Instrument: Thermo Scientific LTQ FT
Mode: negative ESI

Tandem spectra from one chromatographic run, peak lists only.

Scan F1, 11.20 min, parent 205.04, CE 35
110.99;999 112.00;54 142.94;85 158.84;43 172.91;846

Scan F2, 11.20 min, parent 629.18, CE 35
494.84;41 513.08;319 514.08;999 515.12;112 582.70;53 611.09;153

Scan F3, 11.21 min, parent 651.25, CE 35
443.21;491 561.89;46 566.85;41 582.85;53 594.03;93 599.32;999 600.39;327 601.33;74 604.47;298 605.74;99 616.03;41

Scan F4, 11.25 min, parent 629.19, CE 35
494.97;58 513.15;421 514.16;999 515.17;132 581.88;48 583.70;45 611.07;264 612.23;92

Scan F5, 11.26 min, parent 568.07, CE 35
207.06;204 218.71;46 304.09;165 345.64;46 347.19;73 347.83;999 348.98;79 358.10;68 483.92;42 500.67;68 520.64;65 521.81;304 522.93;71 536.85;40

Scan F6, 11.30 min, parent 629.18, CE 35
393.09;98 467.04;48 495.12;45 509.08;74 513.03;395 514.09;999 515.16;171 581.56;71 582.66;81 611.07;336 612.07;69

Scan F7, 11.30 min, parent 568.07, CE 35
207.02;172 304.02;122 347.82;999 432.98;57 482.22;41 483.82;72 484.55;46 499.54;50 500.79;49 521.17;83 521.81;69 522.76;76 548.96;64

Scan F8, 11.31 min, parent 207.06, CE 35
73.83;95 160.97;999 163.01;106 172.97;368 174.03;116

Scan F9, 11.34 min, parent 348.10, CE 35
206.94;906 290.86;280 304.01;999 305.06;77

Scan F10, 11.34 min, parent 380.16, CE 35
145.99;652 218.07;57 219.03;52 265.03;241 290.09;159 302.06;586 303.13;66 308.01;832 309.14;112 310.72;44 334.94;60 362.10;999 363.20;215

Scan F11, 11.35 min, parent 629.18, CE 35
393.14;58 495.04;44 509.05;52 513.05;521 514.08;999 515.03;118 582.32;87 583.53;47 611.12;175 612.03;79

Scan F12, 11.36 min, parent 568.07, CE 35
207.02;259 304.17;136 324.11;46 347.78;999 416.10;78 484.77;75 500.16;80 521.26;56 521.92;224 549.89;54

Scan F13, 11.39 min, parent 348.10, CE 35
207.09;943 208.14;81 290.90;256 303.97;999 305.02;102

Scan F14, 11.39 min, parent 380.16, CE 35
146.10;606 147.05;41 217.91;57 265.09;134 290.13;108 302.04;249 303.08;70 308.07;659 309.08;67 362.03;999 363.12;187

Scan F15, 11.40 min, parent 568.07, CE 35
207.03;122 304.17;58 325.05;43 347.87;999 484.89;75 499.68;65 520.74;92 521.75;129 522.82;76 548.35;56

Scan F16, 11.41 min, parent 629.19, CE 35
392.94;71 509.03;48 513.06;448 514.07;999 515.11;226 611.06;259 612.23;46

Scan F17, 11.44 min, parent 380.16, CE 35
146.04;644 147.09;48 218.14;70 265.06;196 289.99;93 301.22;58 302.06;527 303.11;84 308.09;720 309.05;94 310.81;48 334.98;91 362.15;999 363.17;232

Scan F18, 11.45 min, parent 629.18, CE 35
393.16;78 495.05;54 509.06;53 513.01;437 514.10;999 515.17;141 559.63;47 581.87;53 582.82;78 583.72;88 611.00;222 612.08;78

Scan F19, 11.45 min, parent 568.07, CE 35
206.90;300 304.09;122 346.54;48 347.88;999 348.86;50 415.53;43 482.91;46 483.85;85 484.87;69 499.91;105 520.82;125 521.76;292 522.61;61 549.15;42

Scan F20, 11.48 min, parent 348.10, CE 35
206.97;941 290.87;256 303.93;999 305.02;66

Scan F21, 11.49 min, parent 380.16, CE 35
146.04;743 217.91;99 242.92;83 248.07;77 265.06;310 290.13;173 302.10;849 303.02;172 308.08;740 309.06;103 332.95;78 334.94;101 362.03;999 363.17;181

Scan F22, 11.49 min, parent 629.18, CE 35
359.13;41 393.07;86 394.15;51 470.02;42 495.05;41 513.19;596 514.06;999 515.16;260 560.78;42 581.42;48 582.47;76 583.47;58 610.99;228 612.13;59

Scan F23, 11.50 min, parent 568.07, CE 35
207.08;165 304.13;253 347.81;999 416.66;51 483.99;106 508.83;58 510.97;51 520.66;102 521.73;174 522.80;72

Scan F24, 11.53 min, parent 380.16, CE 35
145.97;342 242.90;71 265.17;414 290.14;67 302.12;999 303.12;169 308.05;416 309.08;75 310.81;76 332.91;69 334.90;112 336.85;67 362.15;581 363.16;113

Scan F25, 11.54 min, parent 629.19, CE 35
231.06;47 393.00;79 466.93;45 495.16;74 513.13;574 514.10;999 515.19;219 545.91;40 583.86;106 611.06;190 611.99;49

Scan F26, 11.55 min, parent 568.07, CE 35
206.96;163 218.90;41 304.09;88 347.85;999 348.96;66 498.91;46 520.62;64 521.63;113 522.52;66

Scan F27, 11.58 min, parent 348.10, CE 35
206.96;999 208.10;43 290.89;265 304.02;959 305.14;65

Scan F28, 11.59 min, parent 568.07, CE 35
207.06;219 304.00;240 347.87;999 415.95;82 483.94;70 500.62;95 520.88;92 521.74;204 522.86;82

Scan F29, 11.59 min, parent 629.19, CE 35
243.11;41 332.96;51 392.98;67 448.99;45 509.05;47 512.99;293 514.03;999 515.01;252 559.64;46 582.42;45 583.13;59 611.12;136 612.24;67

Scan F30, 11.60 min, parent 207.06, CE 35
73.96;95 160.93;999 162.99;119 172.97;419 174.03;68

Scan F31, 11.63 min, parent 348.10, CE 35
207.02;961 208.09;49 290.82;295 303.98;999 305.01;59

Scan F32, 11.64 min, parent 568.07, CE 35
207.07;162 304.05;152 347.87;999 348.90;67 482.08;56 484.38;78 500.64;83 520.37;40 521.85;201 522.78;52

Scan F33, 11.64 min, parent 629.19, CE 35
261.20;44 393.24;100 470.14;68 495.03;68 509.45;107 513.10;407 514.16;999 515.12;250 583.78;56 610.92;230

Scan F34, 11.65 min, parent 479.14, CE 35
290.97;204 387.98;229 389.17;69 409.64;62 420.79;82 432.03;209 433.01;999

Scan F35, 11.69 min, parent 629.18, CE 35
305.10;50 393.03;61 509.13;55 513.21;597 514.13;999 515.12;183 581.66;54 611.13;244

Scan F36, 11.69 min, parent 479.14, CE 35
218.95;47 291.02;183 387.97;359 389.06;42 410.98;44 411.80;58 420.80;65 431.93;197 433.00;999 434.10;68

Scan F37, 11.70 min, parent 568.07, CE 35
206.99;332 218.85;58 304.14;284 322.91;41 347.29;149 347.91;999 416.10;64 481.75;42 483.55;57 484.68;73 500.71;68 521.18;232 521.98;176 550.14;41

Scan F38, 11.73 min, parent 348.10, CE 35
206.95;999 290.82;251 304.00;992 304.93;65

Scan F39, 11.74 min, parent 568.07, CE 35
207.06;155 219.03;61 304.10;230 344.95;40 347.83;999 348.92;45 508.24;43 520.20;58 521.47;186 522.47;121 549.11;95

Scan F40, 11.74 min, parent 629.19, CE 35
495.09;125 509.22;80 513.01;505 514.04;999 515.12;180 581.55;94 582.53;57 583.61;71 611.03;157

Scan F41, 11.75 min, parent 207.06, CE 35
73.91;101 161.00;999 162.92;96 163.90;43 172.95;446 174.05;45 188.98;43

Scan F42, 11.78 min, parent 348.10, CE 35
206.97;989 208.01;45 290.84;215 304.00;999 305.04;70

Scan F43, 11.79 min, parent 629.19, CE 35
393.24;43 394.21;52 465.04;53 513.03;435 514.09;999 515.02;222 559.66;41 581.38;107 582.34;48 583.23;48 583.88;72 611.04;226

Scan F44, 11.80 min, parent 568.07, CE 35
207.01;219 219.00;50 304.17;147 347.88;999 348.89;61 416.02;45 450.82;48 483.83;49 520.18;44 521.39;134 522.08;97 522.88;52 548.91;46

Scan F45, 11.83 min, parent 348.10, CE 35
206.95;929 208.13;42 290.91;235 304.02;999 305.10;77

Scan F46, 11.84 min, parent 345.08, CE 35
179.06;59 276.85;47 298.98;999 300.04;106

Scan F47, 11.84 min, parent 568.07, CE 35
206.97;215 304.17;144 347.87;999 402.19;56 403.14;49 484.05;50 485.30;61 498.99;51 500.74;49 521.07;74 521.79;123 522.64;61 523.72;43 548.51;43

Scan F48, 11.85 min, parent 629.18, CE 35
287.03;40 495.05;65 508.85;58 512.97;402 514.04;999 515.08;246 581.67;76 582.90;164 583.76;47 611.08;273 612.06;49

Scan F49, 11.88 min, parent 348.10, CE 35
206.96;999 208.11;50 290.86;183 304.02;974 305.08;77

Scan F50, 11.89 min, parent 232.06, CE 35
164.01;999 165.03;102

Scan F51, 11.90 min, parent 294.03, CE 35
111.89;101 127.94;108 147.02;82 155.82;999 163.96;462 165.00;53 173.92;328 218.89;105 275.19;56

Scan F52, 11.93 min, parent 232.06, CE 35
163.98;999 165.01;82

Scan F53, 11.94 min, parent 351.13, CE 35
146.93;126 164.01;999 165.02;110 189.08;52 209.01;97 262.06;57 266.08;64 284.00;56 292.89;189 303.98;62 306.04;162

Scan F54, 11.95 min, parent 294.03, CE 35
111.90;81 112.95;47 127.86;138 146.97;51 155.83;999 164.01;515 164.95;54 173.87;348 202.91;44 218.95;69 221.03;57

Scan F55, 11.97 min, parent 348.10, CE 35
206.96;999 290.93;148 304.01;999 305.16;44

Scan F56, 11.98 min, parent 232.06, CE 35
163.98;999 164.96;104

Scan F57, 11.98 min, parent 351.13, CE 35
147.07;143 163.98;999 165.09;88 189.11;71 208.97;118 262.05;104 266.02;57 283.97;83 291.97;43 292.86;198 294.94;43 303.98;45 306.01;178 307.08;49

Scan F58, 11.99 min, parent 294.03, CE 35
111.86;86 112.95;61 127.94;78 146.99;78 155.95;999 162.92;58 164.05;504 173.95;477 202.94;56 218.82;78 220.80;68

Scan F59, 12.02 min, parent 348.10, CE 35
206.96;985 208.05;48 290.90;180 304.01;999 305.04;80

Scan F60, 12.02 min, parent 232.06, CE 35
163.97;999 165.06;93

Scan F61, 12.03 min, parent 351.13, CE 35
147.03;96 163.98;999 165.12;106 189.09;104 209.07;177 265.93;75 283.98;74 290.99;105 291.98;72 292.93;447 294.87;75 304.05;69 306.09;290 307.03;70

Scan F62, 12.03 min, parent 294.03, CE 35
111.91;50 112.95;86 127.91;90 146.97;106 155.88;999 164.04;499 164.96;84 173.88;367 218.89;147 220.96;81 249.11;77

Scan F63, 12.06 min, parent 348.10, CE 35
207.00;999 290.82;220 303.98;969 304.96;52

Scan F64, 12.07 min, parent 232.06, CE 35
164.02;999 165.03;111

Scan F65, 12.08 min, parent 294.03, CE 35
111.93;89 112.90;117 127.88;80 146.96;67 155.91;999 156.97;57 163.01;67 164.05;352 165.15;61 173.94;357 174.92;45 218.91;134 221.02;66 248.91;50

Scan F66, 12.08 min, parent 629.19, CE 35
393.24;130 470.14;67 495.17;75 509.16;44 513.08;660 514.07;999 515.11;253 582.83;88 583.89;84 611.07;201

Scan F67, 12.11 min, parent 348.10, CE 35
206.98;999 208.12;50 290.96;249 303.98;964 305.11;63

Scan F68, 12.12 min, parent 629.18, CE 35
393.08;100 495.02;56 509.13;45 513.13;442 514.10;999 515.12;178 582.84;58 611.07;178 612.15;67

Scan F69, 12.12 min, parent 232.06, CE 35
164.03;999 165.13;124

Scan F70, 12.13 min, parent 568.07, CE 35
206.98;243 303.99;153 347.83;999 348.82;51 484.69;64 500.59;53 521.25;156 522.20;53 522.85;101

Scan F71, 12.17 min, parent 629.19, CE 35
286.95;42 393.10;103 468.17;46 469.98;44 495.31;57 509.09;75 513.14;443 514.11;999 515.17;187 581.86;41 583.05;62 611.10;216 612.16;68

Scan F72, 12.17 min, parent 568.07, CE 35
206.99;124 304.04;259 347.87;999 416.85;61 499.96;57 500.68;49 520.99;84 521.80;198 522.84;55 523.96;41 549.42;53

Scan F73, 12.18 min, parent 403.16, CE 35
143.14;105 149.09;155 161.10;681 178.99;999 221.81;119 223.00;223 241.24;47 334.86;177 345.03;108 346.18;54 357.04;289 357.96;54 360.11;73 385.04;461

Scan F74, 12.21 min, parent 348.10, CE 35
207.01;999 208.04;52 290.87;239 303.97;966 305.00;79

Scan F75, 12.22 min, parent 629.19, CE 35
467.01;41 495.05;110 508.95;50 513.14;444 514.14;999 515.15;289 583.25;61 583.95;40 611.07;211 612.20;56

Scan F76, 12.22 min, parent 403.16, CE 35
143.14;63 149.04;151 161.14;546 162.14;63 178.97;999 180.16;214 222.88;76 333.97;66 334.90;136 344.50;61 356.99;210 357.98;67 360.00;91 385.21;265

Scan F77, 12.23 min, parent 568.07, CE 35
207.10;94 218.19;54 218.90;78 304.10;235 324.64;48 347.89;999 416.68;54 432.49;45 482.85;57 498.64;53 500.75;61 520.60;147 521.63;149 522.49;69

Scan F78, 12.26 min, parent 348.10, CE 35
207.03;899 290.84;300 303.98;999 304.98;74

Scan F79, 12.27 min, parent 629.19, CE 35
393.21;84 509.21;56 513.06;416 514.14;999 515.10;249 581.75;44 583.48;45 611.02;215 612.11;73

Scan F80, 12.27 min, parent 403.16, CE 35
149.10;208 161.08;606 161.99;60 178.97;999 180.12;130 222.99;55 333.94;56 334.89;99 355.67;55 356.73;55 358.87;52 370.09;57 385.10;328 386.12;57

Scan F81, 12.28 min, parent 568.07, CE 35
206.97;172 218.08;56 304.08;173 347.84;999 498.88;48 499.79;46 520.89;107 521.89;110

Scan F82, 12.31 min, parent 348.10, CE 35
207.00;934 208.10;58 290.96;247 304.02;999 304.99;78

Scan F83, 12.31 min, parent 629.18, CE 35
393.10;68 469.94;75 495.13;62 509.12;67 513.02;463 514.14;999 515.12;308 545.81;50 560.78;42 581.75;40 582.76;43 584.00;43 610.70;60 611.31;163

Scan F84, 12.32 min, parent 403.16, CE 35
142.89;65 149.08;112 161.00;584 162.05;56 178.99;999 180.04;104 221.89;59 222.89;110 334.91;89 356.74;58 358.22;55 358.99;75 369.85;58 385.03;263

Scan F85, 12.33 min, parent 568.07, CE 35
207.08;187 218.06;46 304.07;194 347.88;999 483.93;48 484.82;43 498.92;52 508.67;40 520.62;161 521.70;202 522.67;55 548.90;52

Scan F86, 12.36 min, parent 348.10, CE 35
207.00;993 290.92;285 304.07;999 305.13;53

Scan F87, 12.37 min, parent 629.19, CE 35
393.11;95 495.01;52 496.09;40 509.13;77 513.06;513 514.04;999 515.14;292 545.88;45 583.33;59 611.00;300 612.11;80

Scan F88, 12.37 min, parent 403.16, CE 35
149.13;233 160.99;745 162.06;60 179.02;999 180.08;151 221.92;60 222.99;115 241.12;56 333.96;59 334.91;112 356.46;54 357.13;59 357.91;59 385.10;247

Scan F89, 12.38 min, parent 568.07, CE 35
207.06;272 218.93;43 304.12;140 347.91;999 498.69;45 500.75;58 521.10;115 521.94;150

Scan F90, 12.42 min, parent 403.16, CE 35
143.11;48 149.04;258 161.09;588 162.26;63 179.04;999 180.13;149 220.95;80 221.90;50 222.91;114 334.92;147 355.82;148 356.97;225 385.14;513 386.32;57

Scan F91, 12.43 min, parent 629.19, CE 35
393.08;48 470.12;58 513.11;320 514.10;999 515.14;165 582.81;40 610.98;197 612.15;46
